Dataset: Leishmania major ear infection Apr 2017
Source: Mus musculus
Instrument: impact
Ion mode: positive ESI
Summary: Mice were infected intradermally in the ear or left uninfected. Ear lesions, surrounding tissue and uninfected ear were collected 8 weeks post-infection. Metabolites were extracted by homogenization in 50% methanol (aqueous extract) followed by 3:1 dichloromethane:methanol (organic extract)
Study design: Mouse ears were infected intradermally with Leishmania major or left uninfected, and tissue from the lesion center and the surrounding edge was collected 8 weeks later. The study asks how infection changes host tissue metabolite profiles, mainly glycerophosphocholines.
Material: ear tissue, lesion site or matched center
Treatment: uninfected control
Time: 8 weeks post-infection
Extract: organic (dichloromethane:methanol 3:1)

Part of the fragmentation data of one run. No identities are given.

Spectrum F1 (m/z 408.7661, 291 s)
(184.077 999);(86.104 955);(125.006 464);(198.971 291);(155.005 250);(264.276 244);(102.096 205);(223.085 181);(98.990 172);(216.979 170);(169.019 155);(177.994 149);(180.962 140);(206.054 140)

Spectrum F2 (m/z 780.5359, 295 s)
(184.078 999);(86.104 249);(125.007 148);(185.081 43);(466.537 39);(104.112 33)

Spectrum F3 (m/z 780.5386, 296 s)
(184.077 999);(86.103 239);(125.006 113);(185.079 49);(87.107 45)

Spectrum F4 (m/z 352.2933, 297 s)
(125.006 999);(86.103 799);(184.078 706);(264.274 281);(98.992 242);(82.072 220);(104.112 199);(79.063 90);(185.082 72);(81.065 52);(107.096 50);(87.114 43);(109.092 41);(265.273 40)

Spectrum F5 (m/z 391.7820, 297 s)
(216.981 999);(190.965 820);(371.269 683);(172.958 673);(198.970 624);(180.961 491);(362.264 428);(184.078 410);(118.925 375);(86.103 354);(264.272 347);(95.056 305);(136.936 298);(154.949 291)

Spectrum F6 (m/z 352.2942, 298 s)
(184.077 999);(86.104 623);(125.005 608);(264.270 416);(98.993 305);(82.072 204);(96.089 164);(79.062 99);(81.065 68);(265.271 60);(256.265 59);(95.093 58);(185.081 53);(87.108 53)

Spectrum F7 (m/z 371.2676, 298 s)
(216.982 999);(136.936 633);(190.969 608);(172.957 549);(104.119 487);(198.971 429);(154.942 275);(162.952 262);(86.105 246);(180.961 229);(184.077 229);(189.045 229);(82.073 208);(234.998 142)

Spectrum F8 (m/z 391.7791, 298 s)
(216.981 999);(190.967 693);(180.963 637);(154.946 439);(198.971 430);(86.104 427);(104.114 424);(136.935 410);(172.958 410);(162.951 360);(125.003 324);(362.262 324);(79.063 262);(371.269 245)

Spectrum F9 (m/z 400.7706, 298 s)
(184.079 999);(125.008 460);(86.106 422);(104.114 189);(185.080 180);(190.969 170);(180.961 165);(81.079 144);(102.098 144);(153.996 142);(170.019 134);(158.033 129);(198.973 127);(169.018 121)

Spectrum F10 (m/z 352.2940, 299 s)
(184.078 999);(125.006 944);(86.103 888);(98.991 370);(264.274 338);(82.072 328);(95.082 126);(93.075 115);(87.107 113);(79.061 111);(185.085 97);(143.018 90);(81.066 77);(256.267 61)

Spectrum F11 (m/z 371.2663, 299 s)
(264.273 999);(136.938 930);(371.268 861);(216.981 792);(162.953 517);(79.062 456);(172.953 439);(198.965 431);(362.257 431);(86.106 422);(330.230 396);(118.927 379);(180.964 379);(104.114 362)

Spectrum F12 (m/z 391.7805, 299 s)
(136.937 999);(190.966 837);(198.971 652);(86.104 496);(371.264 496);(154.947 412);(184.079 402);(362.263 389);(264.272 367);(216.982 354);(180.962 340);(172.951 334);(81.076 250);(93.077 240)

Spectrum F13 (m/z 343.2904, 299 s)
(184.077 999);(125.007 746);(341.360 412);(82.072 286);(86.102 121);(80.057 95);(107.091 93);(119.092 90);(264.273 90);(89.081 84);(136.119 84);(126.009 81);(117.004 76);(250.255 73)

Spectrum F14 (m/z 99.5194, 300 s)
(97.018 999);(88.012 313);(76.939 151);(79.026 151);(77.001 140);(98.013 135)

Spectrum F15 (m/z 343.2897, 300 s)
(86.104 999);(184.075 912);(264.270 521);(341.359 282);(125.002 259);(95.093 178);(265.278 158);(256.266 138);(190.949 114);(98.987 108);(110.114 104);(187.068 98);(81.065 91);(91.058 91)

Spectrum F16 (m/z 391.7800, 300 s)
(216.986 999);(180.963 740);(86.103 729);(184.077 699);(371.268 536);(198.974 517);(154.945 513);(362.263 475);(118.927 444);(172.956 437);(190.967 372);(162.954 319);(258.044 285);(264.270 251)

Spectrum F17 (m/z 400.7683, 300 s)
(184.077 999);(125.005 488);(86.103 332);(104.117 224);(102.098 220);(172.958 158);(198.975 135);(157.021 112);(180.960 106);(262.259 106);(185.083 95);(136.934 91);(79.060 89);(216.983 89)

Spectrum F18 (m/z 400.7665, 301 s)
(184.080 999);(125.004 430);(86.102 351);(198.968 209);(142.986 169);(180.962 169);(264.272 169);(162.951 162);(190.966 152);(104.111 147);(81.079 130);(172.959 123);(205.945 123);(166.053 106)

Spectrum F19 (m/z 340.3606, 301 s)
(340.359 999);(184.076 271);(88.083 268);(125.007 214);(97.109 172);(79.059 131);(226.216 121);(338.337 118);(81.043 105);(202.159 102);(97.074 93);(263.037 89);(86.102 86);(121.106 83)

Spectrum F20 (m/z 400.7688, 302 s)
(184.078 999);(125.006 610);(86.103 335);(104.114 171);(258.004 145);(98.992 112);(158.020 112);(174.010 108);(172.028 89);(77.898 87);(225.110 87);(182.945 84);(81.079 82);(143.008 82)

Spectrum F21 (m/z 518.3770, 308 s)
(249.070 999);(361.196 555);(305.131 403);(417.256 295);(473.324 259);(250.075 137);(418.263 113);(147.121 93);(173.042 91);(362.198 80);(306.136 64);(95.091 50);(518.375 49);(86.105 45)

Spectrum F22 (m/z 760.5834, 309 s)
(184.078 999);(86.104 199);(125.005 175);(185.082 55)

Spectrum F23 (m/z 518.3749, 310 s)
(249.071 999);(305.132 841);(361.196 690);(417.255 370);(473.318 317);(173.038 267);(474.326 229);(362.195 221);(418.256 179);(250.071 152);(306.135 124);(147.123 86);(251.079 80);(85.026 77)

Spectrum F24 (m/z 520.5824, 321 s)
(520.583 999);(83.093 145);(305.130 75);(518.567 72);(270.317 65);(249.061 60);(231.863 50);(271.326 48);(417.256 47);(184.076 42);(132.100 41);(109.109 40);(361.196 40);(236.233 37)

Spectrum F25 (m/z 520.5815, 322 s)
(520.584 999);(249.071 115);(298.344 75);(97.107 68);(173.047 64);(213.011 63);(121.104 59);(167.027 55);(271.325 49);(361.189 47);(270.321 46);(517.873 43);(147.122 42);(305.129 41)

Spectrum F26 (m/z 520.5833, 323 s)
(520.585 999);(473.317 140);(270.321 139);(249.072 117);(125.004 111);(518.563 107);(83.091 96);(361.191 84);(268.301 61);(298.343 46);(339.285 46);(247.245 43);(216.975 41);(305.130 39)

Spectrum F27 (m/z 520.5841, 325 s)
(520.583 999);(361.200 163);(270.316 130);(249.074 112);(268.302 107);(305.132 97);(184.078 95);(230.121 84);(518.566 79);(417.247 67);(298.247 66);(250.239 57);(145.108 56);(85.110 54)

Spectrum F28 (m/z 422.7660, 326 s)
(86.104 999);(367.196 647);(184.080 257);(98.991 190);(161.016 168);(125.008 162);(183.074 162);(84.085 136);(163.021 133);(201.004 124);(145.018 117);(177.023 114);(81.077 111);(198.065 111)

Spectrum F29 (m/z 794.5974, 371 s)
(184.078 999);(86.104 280);(125.005 184);(146.988 68);(651.538 63);(185.079 49);(91.061 45);(81.077 43);(95.092 37);(83.094 36)

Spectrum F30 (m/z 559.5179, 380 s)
(559.519 999);(284.296 185);(95.093 141);(300.060 134);(203.191 123);(87.050 90);(504.267 90);(222.915 76);(253.280 72);(556.554 72);(370.363 69);(557.686 69);(515.326 47);(555.697 47)

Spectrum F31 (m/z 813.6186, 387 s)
(184.077 999);(86.104 235);(125.005 159);(185.081 61);(810.601 36);(146.986 35)

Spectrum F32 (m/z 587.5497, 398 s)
(587.551 999);(283.293 158);(266.275 68);(282.248 66);(99.090 60);(116.063 60);(300.308 59);(197.117 57);(82.071 53);(282.292 53);(284.289 51);(103.011 47);(285.242 45);(301.296 45)

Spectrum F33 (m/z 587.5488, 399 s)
(587.553 999);(283.285 232);(425.148 68);(95.081 55);(539.782 50);(310.790 49);(298.311 47);(319.807 45);(346.173 45);(79.063 44);(174.039 42);(310.328 42);(93.077 41);(520.345 41)

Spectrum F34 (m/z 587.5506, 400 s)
(587.549 999);(283.288 183);(282.285 147);(81.075 47);(556.136 44);(300.306 39);(585.368 37);(284.290 35);(99.048 32);(286.258 32);(454.662 30);(302.312 29);(538.528 29);(347.231 28)

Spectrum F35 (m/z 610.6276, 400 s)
(282.283 999);(310.312 898);(565.567 243);(283.285 242);(309.327 142);(299.306 136);(327.340 135);(311.318 125);(281.297 74);(566.565 65);(264.278 55);(300.318 51);(312.320 38);(282.237 36)

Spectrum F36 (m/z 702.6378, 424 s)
(327.080 999);(383.143 822);(439.203 653);(495.266 536);(251.049 334);(551.329 218);(147.122 176);(607.391 145);(702.637 125);(91.062 91);(307.110 86);(663.456 82);(184.077 57);(384.145 52)

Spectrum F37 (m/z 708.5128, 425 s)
(495.267 999);(439.205 811);(327.081 643);(383.143 593);(607.392 537);(551.329 519);(663.455 336);(496.269 284);(251.049 234);(608.395 224);(708.515 187);(440.209 181);(384.146 171);(664.458 170)

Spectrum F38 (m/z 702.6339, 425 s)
(327.080 999);(439.205 908);(495.269 846);(383.143 808);(702.636 282);(607.386 257);(551.329 254);(251.051 246);(147.122 209);(184.076 173);(663.456 148);(307.110 138);(91.061 69);(328.087 67)

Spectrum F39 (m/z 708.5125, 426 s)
(495.267 999);(439.205 739);(327.080 680);(383.143 644);(551.330 527);(607.394 492);(496.272 314);(663.455 283);(251.050 280);(440.209 200);(552.333 194);(608.396 180);(328.083 131);(664.455 128)

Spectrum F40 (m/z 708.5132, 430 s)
(495.268 999);(439.205 787);(327.081 662);(383.142 639);(607.393 508);(551.330 480);(663.451 331);(251.050 265);(496.272 263);(440.206 223);(608.395 210);(664.463 169);(552.333 168);(384.147 158)

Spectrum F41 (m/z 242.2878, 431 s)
(242.287 999);(127.040 110);(79.011 97);(95.024 88);(169.090 88);(138.067 81);(145.042 78);(113.008 68);(85.109 65);(203.109 58);(77.011 36)

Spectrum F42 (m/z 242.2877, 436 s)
(242.287 999);(129.053 178);(112.037 112);(189.095 82);(225.152 80);(123.063 61);(197.095 48);(224.200 42)

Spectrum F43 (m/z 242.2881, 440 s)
(242.291 999);(129.056 126);(204.099 114);(100.119 110);(131.052 102);(127.034 98);(157.087 98);(93.079 94);(113.025 90);(141.110 90);(145.048 86);(202.136 77);(85.103 53);(211.239 53)

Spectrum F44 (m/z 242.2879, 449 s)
(242.287 999);(85.110 165);(129.052 137);(201.123 92);(99.049 73);(95.012 70);(117.064 70);(131.050 67);(165.089 67);(107.065 64);(95.068 61);(120.086 61);(187.125 61);(160.092 58)

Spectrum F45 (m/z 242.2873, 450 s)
(242.287 999);(113.021 249);(131.057 167);(205.121 163);(134.075 158);(203.101 129);(141.071 120);(111.044 81);(160.080 81);(94.038 72);(199.100 53)

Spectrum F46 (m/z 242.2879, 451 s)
(242.288 999);(223.168 208);(85.109 133);(93.078 117);(111.041 112);(113.021 112);(127.099 87);(170.204 87);(77.010 83);(129.053 83);(107.043 58)

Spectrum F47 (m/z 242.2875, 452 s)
(242.284 999);(95.011 168);(213.100 132);(137.047 118);(77.014 114);(111.044 109);(145.024 104);(223.163 104);(84.046 100);(95.073 100);(75.034 77);(114.871 77);(118.070 77);(217.998 54)

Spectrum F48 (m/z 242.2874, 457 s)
(242.288 999);(129.053 402);(114.020 106);(113.026 99);(133.077 99);(171.082 82);(224.159 82);(121.108 65);(147.043 61);(212.127 51)

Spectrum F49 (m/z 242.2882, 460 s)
(242.289 999);(129.055 166);(205.116 108);(118.042 105);(85.110 83);(149.038 68);(225.063 65);(113.022 61);(145.074 55);(174.953 55);(112.053 52);(239.793 40)

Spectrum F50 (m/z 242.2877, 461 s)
(242.286 999);(111.045 180);(223.171 117);(113.022 106);(136.989 61);(82.052 59);(85.107 59);(82.070 54);(111.030 47);(173.113 38);(207.128 36);(130.053 34)

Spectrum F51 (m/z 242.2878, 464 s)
(242.287 999);(145.040 112);(172.079 96);(113.010 77);(228.127 71);(85.109 64);(196.128 55)

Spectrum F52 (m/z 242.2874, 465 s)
(242.288 999);(215.099 110);(133.026 89);(227.138 86);(139.075 77);(77.010 70);(132.053 55);(225.149 43)

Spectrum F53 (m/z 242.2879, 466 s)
(242.289 999);(85.115 159);(96.019 111);(133.070 103);(110.111 100);(129.138 100);(216.126 100);(95.012 92);(131.074 92);(147.040 92);(129.049 88);(207.133 84);(227.135 80);(145.050 76)

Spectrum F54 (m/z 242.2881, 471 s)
(242.289 999);(129.052 238);(145.048 195);(77.013 89);(115.022 83);(131.031 83);(203.094 73);(83.064 66);(107.057 50);(117.050 50)

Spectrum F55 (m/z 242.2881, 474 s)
(242.287 999);(85.110 106);(129.054 106);(225.115 46);(147.045 44);(85.097 28);(186.092 28)

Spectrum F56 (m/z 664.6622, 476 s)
(250.257 999);(251.260 185);(238.255 112);(82.072 84);(264.270 80);(646.654 68);(647.658 60);(268.270 54);(93.078 47);(96.087 47);(95.093 42);(236.239 40);(648.659 36);(83.075 35)

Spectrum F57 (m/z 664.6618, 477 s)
(250.257 999);(82.073 207);(251.260 177);(268.264 107);(264.271 107);(79.061 85);(95.092 74);(238.256 72);(96.088 64);(646.650 64);(81.080 52);(83.093 44);(93.078 42);(269.274 37)

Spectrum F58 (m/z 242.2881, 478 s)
(242.287 999);(97.009 158);(129.058 115);(148.095 104);(169.087 100);(114.026 93);(192.097 90);(212.152 79);(145.046 75);(175.043 54)

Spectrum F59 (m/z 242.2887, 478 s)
(242.287 999);(85.109 165);(129.062 138);(79.068 83);(113.026 69);(95.025 61);(180.143 52);(111.041 50);(150.116 39)

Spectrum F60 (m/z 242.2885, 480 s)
(242.287 999);(129.056 343);(229.014 105);(93.050 98);(130.047 88);(225.135 84);(145.045 77);(85.111 74)

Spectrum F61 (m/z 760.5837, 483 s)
(184.078 999);(86.104 203);(125.006 196);(185.082 93);(760.584 44);(757.001 32)

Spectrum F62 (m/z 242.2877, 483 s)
(242.287 999);(129.056 193);(77.010 173);(144.054 148);(159.098 148);(106.068 134);(211.063 129);(223.171 114);(212.108 54)

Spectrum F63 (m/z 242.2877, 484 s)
(242.290 999);(113.024 203);(85.109 195);(111.047 176);(133.054 137);(128.148 133);(129.050 121);(182.184 117);(78.016 109);(147.039 109);(107.083 82);(146.072 82);(131.035 78);(160.096 51)

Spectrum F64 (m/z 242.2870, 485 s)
(242.288 999);(113.020 127);(240.038 112);(131.053 99);(148.084 87);(200.146 87);(145.045 84);(96.020 81);(223.160 81);(130.038 65);(203.103 62);(213.110 62);(98.105 53);(240.760 37)

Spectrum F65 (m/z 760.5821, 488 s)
(184.077 999);(86.104 228);(125.004 185);(87.051 40)

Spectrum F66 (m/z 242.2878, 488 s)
(242.288 999);(129.053 336);(147.029 166);(196.095 161);(157.082 116);(160.126 107);(199.141 107);(145.036 90)

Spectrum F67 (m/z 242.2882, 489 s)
(242.289 999);(95.016 180);(129.054 173);(227.139 124);(162.107 100);(129.020 96);(221.146 92);(147.029 88);(158.082 88);(160.091 84);(215.130 80);(174.827 76);(130.039 60)

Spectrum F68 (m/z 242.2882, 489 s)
(242.290 999);(86.115 149);(113.022 138);(85.109 131);(129.053 131);(100.027 93);(135.023 67);(121.092 53);(223.178 47);(224.169 40);(145.047 36)

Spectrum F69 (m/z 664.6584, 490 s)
(250.256 999);(82.072 244);(251.259 195);(238.257 85);(252.270 81);(268.266 80);(95.092 68);(83.092 66);(264.270 66);(81.077 65);(270.283 47);(510.563 42);(239.262 42);(93.078 39)

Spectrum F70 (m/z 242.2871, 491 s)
(242.285 999);(77.015 135);(130.054 101);(160.093 89);(98.107 74);(113.023 74)

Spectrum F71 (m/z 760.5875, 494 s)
(184.078 999);(86.104 239);(125.005 174);(185.081 83)

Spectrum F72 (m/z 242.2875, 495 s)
(242.285 999);(85.109 433);(129.053 333);(113.025 195);(115.015 143);(130.052 138);(114.009 124);(145.050 100);(197.089 95);(84.095 86);(112.997 86);(215.131 52)

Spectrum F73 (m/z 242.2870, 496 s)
(242.286 999);(129.055 375);(128.146 105);(135.102 102);(79.027 95);(203.101 76);(128.037 69);(170.107 66);(207.136 62);(183.018 59);(113.020 53);(127.038 49);(145.055 46)

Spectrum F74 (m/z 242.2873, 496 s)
(242.287 999);(129.054 136);(111.025 96);(86.110 87);(179.071 87);(207.127 84);(131.029 77);(228.103 49)

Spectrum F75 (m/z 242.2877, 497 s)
(242.289 999);(129.057 130);(105.044 74);(119.066 60);(131.035 58);(116.036 56);(210.127 53);(116.069 51);(207.136 49);(86.066 46);(146.054 46);(147.044 46);(94.953 44);(145.046 39)

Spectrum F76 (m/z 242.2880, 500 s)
(242.288 999);(129.053 306);(185.093 100);(172.118 96);(130.053 81);(207.133 81);(131.090 63);(77.011 48)

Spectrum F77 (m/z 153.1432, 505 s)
(153.144 999);(125.116 114);(111.062 92);(137.099 57)

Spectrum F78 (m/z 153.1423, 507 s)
(153.145 999);(137.110 154);(111.100 83);(124.092 71);(96.085 62)

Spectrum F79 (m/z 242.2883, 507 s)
(242.287 999);(129.052 128);(113.024 109);(130.055 95);(85.109 91);(78.014 74);(79.027 60);(161.110 54);(214.129 43);(120.077 35);(201.118 29)

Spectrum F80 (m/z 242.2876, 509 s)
(242.289 999);(129.055 235);(110.101 103);(201.134 103);(95.013 100);(113.023 94);(98.068 85);(85.109 75);(147.027 57);(127.043 48);(116.032 45);(145.043 36)

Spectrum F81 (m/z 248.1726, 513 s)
(124.093 999);(83.069 296);(148.093 118);(125.092 84);(189.119 65);(206.118 53);(206.146 53);(182.071 43);(165.109 41);(160.095 39);(163.136 35)

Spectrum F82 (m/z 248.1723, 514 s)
(124.092 999);(83.066 154);(148.090 119);(107.066 105);(125.095 68);(189.119 56);(97.077 47);(190.128 43);(80.906 36);(84.065 36);(149.074 31)

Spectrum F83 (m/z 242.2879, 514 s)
(242.288 999);(113.026 162);(135.120 125);(145.051 109);(90.041 105);(129.052 96);(109.079 86);(85.106 79);(118.069 79);(75.034 69);(86.105 56);(147.091 43);(173.086 43)

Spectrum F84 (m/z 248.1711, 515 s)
(124.092 999);(107.066 127);(83.067 114);(148.091 77);(124.123 64);(189.114 61);(190.097 61);(245.074 57);(158.102 55);(130.068 37)

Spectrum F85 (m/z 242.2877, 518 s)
(242.288 999);(113.022 161);(129.056 116);(80.059 112);(171.074 102);(224.119 91);(223.166 84);(112.058 81);(163.127 77);(171.093 53)

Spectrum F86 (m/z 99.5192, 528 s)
(97.017 999);(88.013 581);(98.015 166);(89.011 147);(94.954 127);(74.947 71);(86.947 65);(92.955 59)

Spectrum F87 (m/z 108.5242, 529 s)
(106.021 999);(97.015 768);(93.011 231);(88.012 214);(98.013 187);(107.020 180);(90.942 102);(79.008 95);(84.010 92);(97.938 88);(100.029 85);(86.007 78)

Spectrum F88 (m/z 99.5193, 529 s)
(97.016 999);(88.012 235);(89.012 102);(98.015 81);(92.954 59);(98.003 48);(79.025 47)

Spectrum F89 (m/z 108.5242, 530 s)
(97.017 999);(106.022 703);(88.011 436);(84.011 180);(98.014 135);(90.010 109);(98.958 104);(87.012 92);(93.016 73);(97.076 69);(74.942 66);(83.996 47)

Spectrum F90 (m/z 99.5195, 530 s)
(97.016 999);(88.012 455);(98.014 260);(74.945 240);(89.010 114);(92.956 70);(79.025 49);(84.952 44)

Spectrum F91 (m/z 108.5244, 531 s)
(97.017 999);(88.012 438);(93.012 294);(106.023 261);(84.009 199);(89.012 188);(87.011 158);(75.005 152);(79.028 101);(107.019 95);(92.956 65);(99.086 65);(98.014 60)
